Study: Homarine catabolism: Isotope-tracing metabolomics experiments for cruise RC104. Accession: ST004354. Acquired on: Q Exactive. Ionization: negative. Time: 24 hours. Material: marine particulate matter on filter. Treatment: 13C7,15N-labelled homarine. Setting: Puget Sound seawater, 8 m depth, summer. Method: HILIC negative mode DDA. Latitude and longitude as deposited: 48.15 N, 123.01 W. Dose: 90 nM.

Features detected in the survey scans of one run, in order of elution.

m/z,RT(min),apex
144.0192,22.53,1.2e4
164.0648,22.55,2.3e4
112.9979,22.55,1.6e4
215.0822,22.57,1.6e4
194.0562,22.57,1.4e4
103.0288,22.57,1.3e4
157.0107,22.60,2.2e4
143.0449,22.60,1.5e4
219.0882,22.60,1.4e4
227.0572,22.62,1.2e4
121.0281,22.64,3.4e4
212.1228,22.64,1.8e4
257.9471,22.64,1.3e4
61.0429,22.64,1.1e4
263.9115,22.66,2.0e4
254.9124,22.66,1.6e4
61.0044,22.70,1.5e4
183.0667,22.72,2.3e4
122.9663,22.72,1.7e4
163.0503,22.72,1.2e4
151.0695,22.74,1.3e4
264.9101,22.74,1.1e4
172.9694,22.79,1.7e4
105.9346,22.79,1.2e4
61.0162,22.83,4.1e4
131.9967,22.83,1.2e4
149.0821,22.85,1.8e4
170.0561,22.85,1.7e4
265.9099,22.85,1.5e4
356.8938,22.85,1.4e4
110.0364,22.85,1.3e4
212.0183,22.87,3.0e4
166.9513,22.87,1.8e4
148.0617,22.87,1.5e4
191.9748,22.89,4.8e4
211.0618,22.89,2.3e4
99.0268,22.89,1.4e4
147.0188,22.89,1.2e4
248.9650,22.89,1.2e4
264.4118,22.91,2.1e4
